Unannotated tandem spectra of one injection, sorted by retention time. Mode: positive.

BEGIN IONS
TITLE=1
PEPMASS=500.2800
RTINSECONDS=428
483.2882 86
482.2775 225
481.5880 21
465.2868 17
457.2357 807
440.1365 15
439.2355 999
377.3108 22
END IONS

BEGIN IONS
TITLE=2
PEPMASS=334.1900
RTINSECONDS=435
317.2210 999
316.2205 645
299.2111 266
276.2670 72
215.0988 112
191.2128 94
187.1509 85
171.1736 262
169.1713 145
164.2088 115
159.1454 72
157.0753 113
155.1572 108
149.1027 114
139.0192 98
131.0548 98
123.1525 89
115.1355 205
113.0070 264
111.1479 147
109.0993 141
95.0867 87
END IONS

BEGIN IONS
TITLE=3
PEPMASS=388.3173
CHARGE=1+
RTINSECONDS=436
388.3196 365
379.8585 17
371.2119 999
370.3453 115
353.1697 155
344.2409 20
343.3259 58
337.2409 17
332.3225 19
328.7431 33
325.2253 52
311.1759 38
261.1026 16
248.0086 18
240.1230 26
225.1537 21
219.0748 32
183.0792 15
171.0472 20
136.0950 20
123.0584 29
113.0494 29
END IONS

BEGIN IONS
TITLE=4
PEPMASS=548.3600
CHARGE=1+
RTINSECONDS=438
531.0477 15
530.3252 417
529.3882 999
528.7143 34
186.0759 18
185.0517 79
184.0523 257
END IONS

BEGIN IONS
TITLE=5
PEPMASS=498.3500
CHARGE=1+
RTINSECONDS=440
498.3515 42
480.3348 27
186.0779 315
185.0772 400
184.0736 999
124.9994 15
104.1069 42
END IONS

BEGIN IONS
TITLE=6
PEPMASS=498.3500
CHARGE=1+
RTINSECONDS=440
481.3821 29
480.4212 999
479.4078 375
478.4924 42
186.0957 205
185.0911 367
184.1206 805
125.0128 15
END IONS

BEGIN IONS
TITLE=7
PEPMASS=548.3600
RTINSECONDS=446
539.8110 16
531.2958 82
530.3965 999
529.4184 681
528.4025 41
513.3363 23
488.3282 15
487.3410 32
418.3409 14
375.3154 18
186.1568 32
185.0890 105
184.0307 274
END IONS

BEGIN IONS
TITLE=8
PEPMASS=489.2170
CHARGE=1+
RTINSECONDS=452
471.3832 27
433.8859 22
433.1281 999
432.1863 27
377.0721 506
END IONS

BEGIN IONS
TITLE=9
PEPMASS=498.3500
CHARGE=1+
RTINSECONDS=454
498.3459 117
480.3354 73
479.3324 23
315.2805 17
314.2778 16
186.0779 225
185.0772 356
184.0735 999
124.9998 23
106.1107 18
105.1102 132
104.1069 400
END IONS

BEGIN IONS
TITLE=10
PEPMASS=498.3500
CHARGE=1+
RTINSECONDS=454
480.3597 472
479.3618 999
186.0897 26
185.0939 92
184.0955 274
105.1276 30
104.1276 67
END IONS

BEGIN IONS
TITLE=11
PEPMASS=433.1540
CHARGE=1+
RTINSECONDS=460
416.3421 39
415.2520 61
378.2398 20
377.0876 999
335.1721 721
321.0199 233
279.1080 293
271.1992 94
244.9933 95
227.0067 13
223.0378 71
215.1120 82
159.0699 32
END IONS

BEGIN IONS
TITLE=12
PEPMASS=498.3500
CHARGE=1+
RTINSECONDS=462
498.3465 300
480.3349 122
479.4298 10
479.3246 14
421.2626 17
315.2813 17
314.2792 11
258.1103 12
186.0781 295
185.0773 399
184.0737 999
120.8482 10
106.1106 23
105.1102 163
104.1070 481
END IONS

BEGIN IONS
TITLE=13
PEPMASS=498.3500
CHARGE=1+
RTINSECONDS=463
481.3445 11
480.4012 999
479.4630 466
478.5814 51
186.0962 55
185.1293 100
184.0823 220
105.1450 36
104.1226 72
END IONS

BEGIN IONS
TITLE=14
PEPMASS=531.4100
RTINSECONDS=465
531.4064 592
513.3960 159
512.3934 29
348.3424 13
259.1120 10
258.1104 12
186.0779 241
185.0773 364
184.0736 999
106.1108 17
105.1102 138
104.1070 482
END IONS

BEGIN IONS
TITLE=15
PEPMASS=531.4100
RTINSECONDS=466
513.4622 999
512.4649 893
186.0880 56
185.0766 123
184.0753 344
END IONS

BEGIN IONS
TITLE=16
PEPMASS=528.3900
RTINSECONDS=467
528.3936 493
510.3831 119
345.3277 23
258.1106 21
184.0735 999
104.1069 413
END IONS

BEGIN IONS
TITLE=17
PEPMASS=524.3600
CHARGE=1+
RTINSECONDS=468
506.3914 999
505.4283 729
504.4902 46
186.0815 48
185.0460 105
184.0515 300
END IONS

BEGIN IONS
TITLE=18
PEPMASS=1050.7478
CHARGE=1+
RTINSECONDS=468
543.4155 10
529.3995 589
528.3950 12
523.3586 21
522.3563 590
511.3888 108
504.3456 110
346.3334 15
339.2900 13
258.1107 33
184.0736 999
125.0000 22
104.1070 603
END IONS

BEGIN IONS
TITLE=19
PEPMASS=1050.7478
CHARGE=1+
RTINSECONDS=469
1032.7958 21
991.7617 26
632.5317 417
631.7863 25
626.4635 10
625.4551 412
543.3992 76
536.3698 70
529.3966 999
528.5768 50
523.3814 24
522.3604 952
511.3707 153
504.3574 153
END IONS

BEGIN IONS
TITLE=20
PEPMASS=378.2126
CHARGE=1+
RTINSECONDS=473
361.2064 999
360.2862 849
359.3915 84
343.2440 334
319.2762 103
318.2635 117
248.1517 218
230.9846 70
195.0287 158
157.0144 344
155.1640 112
141.0233 163
139.1020 74
137.0248 97
123.1357 162
115.1191 374
113.0642 245
111.1324 168
109.1480 69
99.0452 323
97.0189 217
95.1282 79
END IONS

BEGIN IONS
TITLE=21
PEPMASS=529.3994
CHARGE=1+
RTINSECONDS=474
512.3929 96
347.3348 25
258.1108 15
185.0773 209
184.0735 999
125.0001 13
105.1102 85
104.1069 364
END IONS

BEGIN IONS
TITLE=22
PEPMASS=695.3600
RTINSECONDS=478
686.8495 999
678.4928 273
677.5124 788
659.2726 262
637.0990 149
635.4935 386
634.6226 315
607.4222 161
603.4332 170
565.3690 254
507.4260 119
495.3969 117
493.1400 165
469.5318 143
459.0040 141
451.3387 129
449.3583 152
421.3997 143
409.3532 162
407.2392 132
335.0941 141
319.1477 136
END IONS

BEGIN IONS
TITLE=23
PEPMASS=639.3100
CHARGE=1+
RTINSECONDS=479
639.3118 156
583.2499 999
582.2469 249
581.2490 11
527.1871 314
526.1848 150
525.1829 19
471.1241 25
470.1200 19
395.0924 71
394.0900 86
393.0867 43
339.0292 21
338.0280 35
337.0237 31
147.1173 11
END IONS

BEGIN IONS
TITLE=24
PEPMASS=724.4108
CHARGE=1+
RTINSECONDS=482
716.2435 264
707.6411 594
706.6281 999
705.8571 181
693.8026 197
692.5843 203
689.5056 513
679.8329 163
666.6478 344
665.7758 228
664.6401 531
663.4590 207
659.4135 159
637.4564 183
594.4485 340
593.4614 175
493.5576 266
480.3966 162
478.4689 183
470.3902 182
391.9459 161
381.4594 201
END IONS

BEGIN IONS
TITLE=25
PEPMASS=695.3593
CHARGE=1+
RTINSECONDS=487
686.9885 209
677.3316 999
661.4448 155
652.3662 149
649.7461 148
637.4041 718
635.3310 871
634.0999 172
593.3801 193
581.3136 182
565.4057 215
564.4443 155
563.4241 304
549.3438 150
523.2834 162
521.2798 207
510.4062 155
507.4512 147
479.3470 414
410.9082 155
407.2626 153
393.3083 223
END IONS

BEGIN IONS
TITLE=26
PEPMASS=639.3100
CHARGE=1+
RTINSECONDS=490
639.3120 147
583.2499 999
582.2468 200
527.1869 291
526.1840 130
525.1792 15
471.1218 30
470.1188 23
395.0923 69
394.0901 77
393.0872 46
339.0282 20
338.0267 26
337.0228 27
END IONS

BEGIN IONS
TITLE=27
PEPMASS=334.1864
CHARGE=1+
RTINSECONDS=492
317.2158 999
316.2461 710
303.8789 77
299.2402 175
289.2234 112
274.1969 83
215.2009 181
206.2604 63
204.0743 72
171.1992 207
169.2079 271
167.1833 109
160.1506 65
157.1097 135
149.0859 87
140.9851 72
139.1832 103
115.1462 189
113.0609 208
109.0552 71
99.0973 233
97.0945 253
END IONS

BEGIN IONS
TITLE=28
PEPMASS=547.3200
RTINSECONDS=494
530.3848 417
529.4053 999
528.5309 191
525.2630 52
512.4483 112
511.5244 93
503.3835 90
501.4286 76
489.3447 125
488.4856 47
487.4233 237
486.6802 54
485.5111 56
473.2888 75
471.3341 61
459.3257 79
447.4511 42
433.4421 64
417.3098 231
399.4195 69
375.2180 44
184.1844 48
END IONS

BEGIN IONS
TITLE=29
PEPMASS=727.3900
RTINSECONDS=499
727.3839 436
669.3307 999
662.1127 60
655.3923 72
613.2678 480
557.2091 87
509.2960 58
425.2227 63
369.1820 122
353.1703 68
327.8744 62
325.2139 55
321.1690 62
309.1669 59
280.8044 63
237.1108 100
221.1166 54
181.0833 106
165.0503 53
137.0575 66
130.8820 54
123.0422 135
END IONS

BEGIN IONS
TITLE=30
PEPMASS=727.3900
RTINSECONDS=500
710.4839 31
709.4104 93
683.5642 24
669.4005 999
667.4108 47
666.5227 17
651.6103 19
639.4097 50
597.3656 80
581.4330 21
541.4893 24
539.3911 26
497.2794 24
483.4400 36
467.2042 30
455.3738 20
453.3807 18
425.1766 32
383.3255 18
381.1225 23
353.2714 21
325.2926 27
END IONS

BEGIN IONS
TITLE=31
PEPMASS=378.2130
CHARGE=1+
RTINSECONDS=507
361.1901 51
360.3366 44
343.2203 16
337.2954 16
320.2138 58
319.2429 999
290.1744 10
248.2473 20
159.1620 11
157.0444 24
141.1414 15
123.1566 14
113.0612 14
111.1530 22
99.1063 42
97.1003 16
END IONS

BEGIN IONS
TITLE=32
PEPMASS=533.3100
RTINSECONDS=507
492.8799 45
484.7271 21
474.8726 232
474.2672 999
473.2632 387
453.2777 19
415.9662 21
415.8583 47
402.8709 21
347.9232 38
321.6796 22
319.1953 40
312.7230 18
255.1208 43
253.1156 20
146.9819 71
136.8802 21
133.0860 29
123.0419 38
105.1102 132
104.1069 537
99.0437 19
END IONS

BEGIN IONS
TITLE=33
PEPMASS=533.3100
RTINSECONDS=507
524.9676 171
516.4201 236
515.4084 827
514.4032 107
498.4068 69
497.4897 99
489.3797 107
487.3692 82
475.3884 143
474.3923 617
473.3501 999
471.3567 68
459.2727 103
445.3556 107
433.3853 76
419.3962 62
403.3812 209
361.2631 58
347.1914 53
343.2781 86
319.2262 88
271.2159 53
END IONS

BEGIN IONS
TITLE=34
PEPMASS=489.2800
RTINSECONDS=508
480.8907 309
472.3289 466
471.4319 999
470.7356 268
454.2598 125
453.4158 120
445.4037 216
443.3658 128
431.4118 167
430.5028 71
429.3183 188
427.3896 101
401.2588 195
359.2665 192
357.3015 74
341.3198 103
329.3156 82
319.2263 166
283.1535 129
255.1276 97
237.2288 77
123.1422 81
END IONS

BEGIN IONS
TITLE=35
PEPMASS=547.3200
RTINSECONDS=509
530.3766 313
529.4885 999
528.5637 282
512.3846 101
511.3367 81
503.4236 119
489.3295 198
488.3248 91
487.3735 346
485.4617 65
473.4610 67
471.4225 69
459.3296 129
447.3675 52
443.2852 60
433.2819 47
417.2563 205
389.2394 44
361.2007 47
343.2923 50
341.2795 43
319.2236 71
END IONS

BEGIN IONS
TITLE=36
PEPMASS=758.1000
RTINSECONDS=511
758.0987 77
699.0844 296
640.0693 102
638.0569 159
581.0585 78
579.0427 108
578.0355 119
525.1238 26
520.0291 23
518.0142 75
507.1122 26
478.8663 999
477.8733 23
476.8727 24
465.1023 48
453.8579 16
436.8552 27
435.8479 23
419.8530 305
360.8395 61
351.1616 15
333.1516 16
END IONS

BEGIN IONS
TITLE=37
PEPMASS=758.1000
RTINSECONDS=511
739.6076 12
699.1831 129
698.2364 74
697.4520 20
640.1471 248
639.1074 25
638.1376 999
637.3667 70
578.0579 57
525.1984 84
507.1531 36
478.8325 106
465.1345 35
419.8774 44
END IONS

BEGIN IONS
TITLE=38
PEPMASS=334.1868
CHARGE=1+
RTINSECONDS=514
332.1412 110
317.1647 999
316.3381 630
299.2216 185
298.3061 72
274.2741 279
257.2030 88
215.0359 199
204.2240 90
171.1736 274
169.1436 255
167.0333 237
157.0639 227
149.0678 228
141.1343 90
131.0883 86
123.1150 167
115.1129 300
113.1513 270
109.0830 210
99.1007 160
97.1288 251
END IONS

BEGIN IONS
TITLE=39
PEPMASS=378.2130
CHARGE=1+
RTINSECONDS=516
337.2041 40
335.8287 44
319.1943 999
239.0724 27
177.0040 28
141.0912 45
131.0700 41
123.0795 49
119.9782 25
119.0944 24
115.0756 60
113.0594 60
101.0595 53
99.0438 115
97.9359 24
97.0643 61
END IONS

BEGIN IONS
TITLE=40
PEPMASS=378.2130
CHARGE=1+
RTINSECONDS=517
361.1473 228
360.2852 346
359.3532 38
343.2558 48
333.3320 56
320.1417 66
319.2046 999
318.1418 47
248.2378 95
231.1235 61
157.1295 127
155.1216 65
139.1517 44
136.9818 52
123.1162 138
115.0476 182
113.0678 161
111.1444 125
101.0924 78
99.0896 233
97.1246 166
95.0802 71
END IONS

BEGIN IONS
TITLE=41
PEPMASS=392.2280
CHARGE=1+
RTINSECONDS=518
384.3212 93
375.1624 999
374.2685 888
373.3235 202
357.2424 353
356.1763 128
346.3465 129
333.1943 111
332.1762 180
329.2965 97
280.1636 203
279.2099 113
171.0968 81
157.1529 171
149.0754 207
127.0539 108
125.1668 85
123.0479 166
115.0515 177
113.0361 283
99.0166 250
97.0600 189
END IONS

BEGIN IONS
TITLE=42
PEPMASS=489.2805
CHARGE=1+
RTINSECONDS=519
480.8504 552
472.2346 385
471.4206 999
470.7379 196
454.2094 54
453.3219 110
447.3384 44
445.3048 69
443.3848 74
433.3382 84
431.3492 131
429.1808 193
413.4646 48
401.3391 103
377.1241 57
369.1423 45
359.0216 122
331.1604 53
329.3294 63
303.1613 51
299.0276 43
211.0924 44
END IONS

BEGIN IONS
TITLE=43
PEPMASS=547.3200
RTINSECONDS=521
538.5895 66
530.3889 413
529.4734 999
528.4977 196
515.1863 48
512.2847 99
511.3163 108
503.4187 95
502.7500 64
501.3927 61
489.3935 114
488.3496 165
487.4168 300
486.7326 54
485.5046 48
459.4186 85
447.3945 47
433.3950 124
417.3073 189
359.2546 52
333.1236 42
184.2159 43
END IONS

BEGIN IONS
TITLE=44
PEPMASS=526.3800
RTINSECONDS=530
526.3769 76
509.4383 92
508.4145 999
507.4698 330
506.4447 44
186.0798 184
185.0634 330
184.0727 821
124.9481 17
END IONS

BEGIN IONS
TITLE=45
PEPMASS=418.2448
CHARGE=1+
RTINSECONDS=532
360.8394 999
359.8542 17
359.1918 12
335.8307 40
310.7632 13
263.9028 21
189.1666 10
157.1334 26
154.1234 12
126.0861 13
123.0806 25
113.0589 13
109.1013 25
97.1012 12
97.0648 12
95.0849 11
END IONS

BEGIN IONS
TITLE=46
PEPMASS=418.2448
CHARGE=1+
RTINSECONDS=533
410.7658 63
402.2807 579
401.3530 999
400.6928 304
384.3327 99
383.3035 190
375.3015 67
373.3667 98
363.2051 221
361.0860 296
359.3260 220
293.3385 70
289.2620 47
275.2413 92
273.2356 52
265.1651 45
223.1895 45
221.1842 46
191.2038 50
179.1290 56
169.1888 49
137.1622 44
END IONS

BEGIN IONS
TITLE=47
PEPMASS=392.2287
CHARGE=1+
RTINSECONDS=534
375.1743 999
374.3142 886
357.1892 288
356.2541 144
346.2772 122
332.1911 174
329.0753 128
280.1930 158
279.2391 130
262.2475 110
195.1870 113
169.1794 101
157.0300 263
153.1514 78
150.0700 113
149.0469 220
127.0817 88
123.1092 164
115.1499 99
113.0830 297
111.0999 92
99.0706 226
END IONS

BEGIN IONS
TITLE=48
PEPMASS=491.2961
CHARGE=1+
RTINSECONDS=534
484.0448 148
483.2642 165
475.2771 784
474.4001 999
473.4907 307
457.3209 210
434.2213 91
432.0757 304
425.3394 83
402.2737 79
378.3840 82
362.3105 422
215.1666 104
183.1646 84
171.1929 86
169.1201 79
157.1108 108
155.1420 81
125.1177 78
123.1427 133
113.1403 94
99.1318 85
END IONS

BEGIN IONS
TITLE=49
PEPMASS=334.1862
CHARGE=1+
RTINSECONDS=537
317.2371 999
316.1605 693
306.3194 76
299.1811 128
274.2093 173
271.2439 55
257.1632 54
245.2391 56
229.0626 54
204.1794 131
171.1529 165
169.1895 395
167.1579 138
157.1901 139
155.0643 59
151.0993 89
149.0952 210
141.1466 102
131.1591 57
125.1231 107
115.1484 282
113.1275 274
END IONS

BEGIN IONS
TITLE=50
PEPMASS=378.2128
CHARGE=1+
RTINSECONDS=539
361.1720 999
360.2599 910
343.2374 293
336.3688 110
319.1844 180
318.1014 220
290.2245 115
248.2579 215
231.1855 163
159.1342 125
157.1582 472
155.1523 104
151.0835 111
141.1509 313
139.0074 141
137.0842 109
125.1268 134
115.0337 474
113.0443 345
111.1091 281
99.1246 538
96.9282 419
END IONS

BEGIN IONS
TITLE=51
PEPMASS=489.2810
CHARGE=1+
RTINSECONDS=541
480.7987 432
472.3083 372
471.3991 999
470.3883 72
454.3885 57
445.3093 79
443.2817 63
433.4510 68
431.2921 99
429.1678 241
415.3454 51
401.3967 79
400.6958 59
389.3055 67
377.3221 46
373.1684 47
359.3051 112
357.3145 54
335.3183 43
327.2295 53
317.1568 56
169.1482 50
END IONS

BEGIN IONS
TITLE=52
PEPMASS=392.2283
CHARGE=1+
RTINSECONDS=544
375.1979 999
374.2964 901
373.3436 133
357.2613 404
356.4239 153
341.1924 100
329.3301 120
315.2264 112
280.2554 172
279.1682 186
195.2065 141
169.1189 133
167.1927 104
157.1541 208
150.0499 100
149.0011 190
123.1570 110
115.1153 137
113.0411 259
111.0944 122
99.0844 230
97.1000 125
END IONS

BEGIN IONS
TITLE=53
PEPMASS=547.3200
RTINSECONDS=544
543.9023 13
517.1833 11
511.0177 11
490.7854 13
488.2830 999
487.2791 824
342.3088 15
341.3042 41
302.7549 11
293.2194 12
235.7386 12
204.1064 11
184.0738 32
173.8116 11
146.9818 134
140.9785 11
133.0859 18
123.0413 20
113.0591 13
105.1100 78
104.1068 643
97.0650 18
END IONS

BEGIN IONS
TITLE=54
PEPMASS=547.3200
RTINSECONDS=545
538.9751 27
538.2897 19
530.2793 152
529.3904 361
528.4265 62
512.3583 45
511.4171 35
503.3384 34
501.4840 18
489.3043 61
488.3049 590
487.2973 999
485.5562 42
459.3627 43
447.3665 20
433.2998 17
419.2533 17
417.2066 77
415.3444 21
389.0412 19
377.1975 16
309.3069 15
END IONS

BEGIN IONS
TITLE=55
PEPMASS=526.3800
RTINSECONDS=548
508.2798 286
507.4206 999
186.0788 11
185.0691 64
184.0882 225
END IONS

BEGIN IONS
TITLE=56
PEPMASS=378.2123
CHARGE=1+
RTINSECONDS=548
361.2020 999
360.2454 843
343.2744 116
342.2947 102
332.1853 108
318.2436 157
290.2975 103
248.1514 467
231.1940 107
159.1595 102
157.0965 188
142.1412 128
141.1524 267
125.1013 100
123.1242 330
115.0799 432
113.0628 318
111.0070 303
109.1052 130
101.1359 206
99.1142 609
97.0642 155
END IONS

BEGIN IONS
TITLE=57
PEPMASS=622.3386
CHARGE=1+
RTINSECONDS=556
613.6775 30
612.9004 12
605.3317 76
604.4788 66
603.7029 29
587.3995 26
563.3000 175
562.3275 999
559.5253 11
548.3877 17
546.3565 15
506.3569 110
503.2162 84
492.2177 11
481.3434 13
459.1753 31
429.3918 11
296.0716 14
240.1448 13
184.1299 28
END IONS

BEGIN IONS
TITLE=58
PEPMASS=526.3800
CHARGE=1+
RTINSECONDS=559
509.3693 34
508.4083 999
507.4654 168
506.3965 35
186.1411 34
185.0728 77
184.0499 150
END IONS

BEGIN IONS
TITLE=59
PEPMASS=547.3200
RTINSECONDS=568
529.4125 23
525.1234 21
488.2834 876
487.2795 999
484.4784 22
426.3490 25
334.8747 22
290.9383 19
267.1217 30
255.1169 21
195.1008 26
184.0734 34
181.0837 30
146.9816 72
123.0805 26
123.0419 34
113.0603 22
109.0636 18
105.1103 65
104.1070 779
END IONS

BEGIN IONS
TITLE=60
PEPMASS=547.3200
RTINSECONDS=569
538.5933 62
530.3288 301
529.3947 991
528.4323 124
512.3783 73
511.4500 82
503.3875 92
501.5069 59
489.2755 166
488.3132 497
487.2914 999
485.4706 84
473.3026 72
459.3326 132
433.2345 57
417.2387 278
415.2633 47
385.2940 47
373.2982 47
359.1280 41
341.2589 48
269.1352 48
END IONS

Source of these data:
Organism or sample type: Homo sapiens
Instrument: LTQ Velos ETD
Material: blood plasma
Method: LC-MS/MS lipidomics, positive mode
Clinical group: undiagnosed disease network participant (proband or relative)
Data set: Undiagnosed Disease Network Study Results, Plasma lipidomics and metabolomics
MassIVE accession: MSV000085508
